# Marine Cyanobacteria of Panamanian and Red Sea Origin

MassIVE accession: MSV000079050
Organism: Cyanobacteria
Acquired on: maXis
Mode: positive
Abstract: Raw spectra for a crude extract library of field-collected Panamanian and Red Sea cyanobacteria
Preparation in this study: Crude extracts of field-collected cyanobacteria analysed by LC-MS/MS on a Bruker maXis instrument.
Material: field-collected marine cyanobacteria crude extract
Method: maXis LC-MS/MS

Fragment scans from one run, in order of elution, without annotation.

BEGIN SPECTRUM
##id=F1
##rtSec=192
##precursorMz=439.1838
Peak m/z	Relative intensity
129.1017	35
155.0811	100
156.0854	13
163.0751	23
194.1171	8
197.0909	11
229.1169	27
245.1637	14
273.1578	12
291.1702	14
292.1732	12
305.1840	31
306.1852	9
323.1958	30
324.2016	9
341.2076	21
421.1725	28
437.2365	13
END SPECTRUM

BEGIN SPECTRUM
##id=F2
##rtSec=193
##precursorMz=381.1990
Peak m/z	Relative intensity
149.1112	6
151.0840	27
191.0630	5
207.0706	13
250.1693	4
251.1031	17
251.1330	4
270.1284	8
281.1035	4
284.2923	5
361.2283	5
381.1993	100
END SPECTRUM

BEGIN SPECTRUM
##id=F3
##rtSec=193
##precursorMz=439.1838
Peak m/z	Relative intensity
111.0913	15
129.1018	34
155.0811	100
163.0745	26
194.1183	12
229.1190	58
230.1165	11
245.1649	18
273.1572	13
291.1668	31
305.1856	43
306.1852	10
323.1977	53
324.1950	11
341.2094	17
342.2106	12
371.1332	18
421.1736	28
END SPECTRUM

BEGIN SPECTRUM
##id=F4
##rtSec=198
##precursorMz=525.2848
Peak m/z	Relative intensity
216.0674	9
239.0624	9
271.1117	6
423.1911	10
508.2207	8
525.2878	100
END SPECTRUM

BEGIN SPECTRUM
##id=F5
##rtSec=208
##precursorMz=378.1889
Peak m/z	Relative intensity
111.0602	13
130.1135	12
151.0829	91
152.0855	14
170.0741	12
177.0579	10
181.0795	10
184.0837	20
207.0816	22
223.1042	45
248.0988	18
251.0994	100
256.1106	15
281.1102	15
291.0385	11
313.1306	14
363.1858	31
378.1912	83
END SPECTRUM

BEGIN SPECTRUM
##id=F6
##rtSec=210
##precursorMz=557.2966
Peak m/z	Relative intensity
157.0761	5
193.0900	5
198.0828	21
207.0853	8
234.0959	4
248.0903	27
254.1284	17
263.1299	5
267.1197	5
304.1378	13
313.1392	17
314.1433	4
378.1913	100
378.6924	50
379.1952	14
380.1866	8
557.2969	8
END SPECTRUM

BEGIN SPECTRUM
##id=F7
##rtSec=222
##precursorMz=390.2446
Peak m/z	Relative intensity
149.0236	6
178.1206	12
179.1250	9
205.1312	100
206.1336	36
207.1365	5
209.0751	6
252.1395	4
END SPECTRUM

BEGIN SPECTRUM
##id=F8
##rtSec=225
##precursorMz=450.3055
Peak m/z	Relative intensity
237.1074	7
238.1679	5
239.1475	10
242.9679	9
257.0929	7
270.1341	5
282.1755	7
283.2034	5
314.1230	5
354.2607	7
397.2737	10
411.7839	5
413.2910	5
432.2891	8
441.2985	21
441.7995	23
442.3013	5
450.3030	100
END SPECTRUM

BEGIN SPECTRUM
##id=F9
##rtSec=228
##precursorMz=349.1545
Peak m/z	Relative intensity
220.9836	6
222.9803	14
301.9001	100
302.9031	15
303.8971	57
304.8995	6
END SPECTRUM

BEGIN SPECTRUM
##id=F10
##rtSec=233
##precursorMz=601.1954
Peak m/z	Relative intensity
130.0644	37
131.0486	8
148.0754	22
155.1009	8
174.0559	26
174.0815	8
175.0529	7
251.1553	9
252.1354	45
253.1419	12
259.2983	9
289.0540	7
290.0477	9
295.1443	100
296.1479	27
442.2238	10
580.3104	8
599.2937	12
END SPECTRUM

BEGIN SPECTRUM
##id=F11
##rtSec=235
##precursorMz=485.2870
Peak m/z	Relative intensity
188.9708	70
214.9528	81
216.9710	51
232.9635	44
237.1627	37
259.9987	35
260.9931	100
412.2843	78
413.2776	35
421.0318	57
422.0390	35
430.2930	49
431.2960	37
448.3081	43
449.3112	36
466.3117	60
470.2877	45
485.2846	60
END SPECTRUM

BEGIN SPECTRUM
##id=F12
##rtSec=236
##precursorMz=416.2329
Peak m/z	Relative intensity
105.0698	22
122.0946	7
130.0619	8
148.0771	25
173.0882	6
186.9725	12
187.0949	6
214.9735	9
252.1372	100
253.1405	40
254.1432	8
258.9946	13
269.1634	61
270.1655	14
271.1681	7
399.2095	34
400.2072	9
416.2309	82
END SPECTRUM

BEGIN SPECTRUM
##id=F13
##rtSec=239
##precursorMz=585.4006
Peak m/z	Relative intensity
98.0610	7
114.1279	100
130.0635	14
131.0665	9
199.1212	8
223.0929	7
251.1579	8
255.2036	8
313.1826	7
328.0060	8
344.1898	6
361.7349	8
422.2298	6
443.2149	13
444.2170	9
466.3158	9
477.0222	6
585.4001	96
END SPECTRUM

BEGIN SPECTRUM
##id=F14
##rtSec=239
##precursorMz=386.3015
Peak m/z	Relative intensity
95.0515	8
114.1277	62
130.0631	8
135.0413	9
153.0616	9
155.1503	8
171.0975	8
255.2075	14
263.1544	6
294.0557	8
314.0702	7
323.1136	13
341.2275	6
368.1061	8
369.9106	17
371.9077	12
383.9325	7
386.3026	100
END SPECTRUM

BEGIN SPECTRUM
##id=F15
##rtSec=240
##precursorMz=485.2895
Peak m/z	Relative intensity
133.1046	28
227.1413	40
229.1577	25
242.1997	21
252.1318	31
337.2532	77
412.2841	100
413.2674	33
430.2944	62
431.3017	28
448.3078	21
449.3060	24
466.3151	46
467.3194	30
470.2877	47
482.2305	33
483.2177	28
485.2909	36
END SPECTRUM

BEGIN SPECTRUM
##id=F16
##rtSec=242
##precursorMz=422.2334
Peak m/z	Relative intensity
131.0530	10
188.9774	7
214.9723	8
245.0993	7
252.1325	9
271.1288	7
274.9310	8
300.8895	12
316.1390	10
316.3229	7
331.2081	8
357.7102	8
360.2122	8
372.2323	26
377.8103	41
379.8101	100
390.2469	9
404.2646	13
END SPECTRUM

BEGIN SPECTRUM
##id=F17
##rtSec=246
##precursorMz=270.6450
Peak m/z	Relative intensity
105.0675	15
137.0620	23
158.1022	18
163.0520	22
181.0822	17
186.0912	16
208.1028	22
222.1391	18
228.1190	22
236.9270	23
252.8237	17
253.1370	100
253.1815	17
255.1527	24
261.9246	23
262.1435	58
262.2229	17
269.1289	17
END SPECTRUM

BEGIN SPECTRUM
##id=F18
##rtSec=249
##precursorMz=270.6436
Peak m/z	Relative intensity
105.0681	18
113.9857	16
148.0374	16
163.1451	14
167.9875	16
175.0958	17
181.0832	16
199.0652	27
207.0998	16
213.1642	16
217.1035	17
222.1344	15
223.1576	13
253.1366	27
255.1490	12
261.7788	16
262.1391	100
269.1420	19
END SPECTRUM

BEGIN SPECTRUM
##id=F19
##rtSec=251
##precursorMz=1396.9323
Peak m/z	Relative intensity
337.2533	4
412.2841	27
413.2856	11
430.2940	60
431.2978	16
448.3059	57
449.3074	13
466.3161	100
467.3199	30
468.3213	5
931.6248	73
932.6281	45
933.6310	17
934.6274	5
1396.9441	8
END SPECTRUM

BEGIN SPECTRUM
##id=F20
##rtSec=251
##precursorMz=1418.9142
Peak m/z	Relative intensity
412.2864	5
431.2958	6
448.3056	7
466.3172	20
467.3208	5
488.2986	100
489.3012	21
490.3043	8
953.6041	38
954.6113	27
955.6137	8
956.6180	6
969.5666	9
970.5707	9
END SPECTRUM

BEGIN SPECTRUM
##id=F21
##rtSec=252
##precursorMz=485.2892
Peak m/z	Relative intensity
199.1468	19
213.1639	19
227.1471	20
319.2427	18
320.2483	18
337.2518	49
338.2534	15
412.2825	98
413.2838	27
430.2932	88
431.2917	16
448.3063	32
466.3158	86
467.3223	28
470.2904	28
474.2563	15
476.2785	17
485.2881	100
END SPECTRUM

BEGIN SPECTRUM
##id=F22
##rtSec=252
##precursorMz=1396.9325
Peak m/z	Relative intensity
412.2856	28
413.2871	15
430.2928	45
431.2992	19
432.3000	5
448.3055	45
449.3169	14
466.3166	100
466.3860	6
467.3220	26
468.3108	12
469.3296	6
931.6223	42
932.6349	30
933.6288	12
953.5925	6
1034.8453	6
1396.9268	5
END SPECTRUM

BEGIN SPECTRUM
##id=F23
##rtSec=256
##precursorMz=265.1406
Peak m/z	Relative intensity
103.0567	5
105.0717	4
151.0733	4
159.1156	4
205.0810	3
226.1124	5
233.0461	5
247.1339	7
263.1339	4
263.1615	11
265.1410	100
END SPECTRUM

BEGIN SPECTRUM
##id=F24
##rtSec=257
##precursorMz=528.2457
Peak m/z	Relative intensity
130.0731	8
170.0542	8
179.0775	7
198.0906	22
201.1290	5
237.1080	8
285.1201	6
338.2759	8
363.1691	78
364.1730	17
366.0837	8
379.1620	11
407.1621	7
482.1901	9
498.9460	8
525.3007	9
526.2311	23
528.2462	100
END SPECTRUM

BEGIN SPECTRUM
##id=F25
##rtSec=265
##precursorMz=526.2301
Peak m/z	Relative intensity
130.0658	4
137.9692	4
165.0235	4
229.1067	5
242.1288	4
244.2315	3
271.1081	4
314.1198	4
317.1269	7
333.1120	4
378.2437	4
379.1613	24
380.1651	6
381.1732	4
409.0851	4
410.7360	4
456.8987	4
526.2297	100
END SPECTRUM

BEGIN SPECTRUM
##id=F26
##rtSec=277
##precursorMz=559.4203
Peak m/z	Relative intensity
100.1142	6
114.1268	29
227.1784	5
255.1998	9
368.2919	13
437.1997	6
523.3339	5
557.3080	7
557.3600	7
559.4225	100
END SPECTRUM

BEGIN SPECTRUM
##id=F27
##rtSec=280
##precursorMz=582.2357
Peak m/z	Relative intensity
114.1288	100
130.0696	12
148.0769	12
150.8577	14
167.0326	19
195.0423	14
241.0815	11
252.1383	20
311.1414	18
347.6673	16
366.0717	15
389.2000	16
406.1219	13
487.1026	10
563.3093	9
580.3363	9
582.2278	29
END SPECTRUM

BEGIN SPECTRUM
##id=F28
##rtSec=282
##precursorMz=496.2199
Peak m/z	Relative intensity
144.9563	3
177.1148	3
252.1333	4
265.1013	3
323.1833	3
382.4069	3
401.2390	4
407.1698	2
464.1908	11
465.1903	3
477.2280	3
496.2194	100
END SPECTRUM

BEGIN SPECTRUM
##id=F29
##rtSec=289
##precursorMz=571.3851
Peak m/z	Relative intensity
95.0846	3
100.1115	46
101.1162	7
199.1789	13
213.1953	17
214.2014	5
227.1732	4
241.1906	18
242.1917	5
314.1785	3
329.2899	3
331.1986	18
332.2079	5
354.2778	14
355.2831	3
391.2298	4
444.2904	12
571.3856	100
END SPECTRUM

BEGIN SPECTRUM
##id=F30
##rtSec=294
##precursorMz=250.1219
Peak m/z	Relative intensity
103.0525	6
103.1032	7
105.0695	69
106.0727	10
146.0622	13
147.1026	6
179.1770	5
217.1993	11
235.2014	4
237.0711	6
250.1223	100
END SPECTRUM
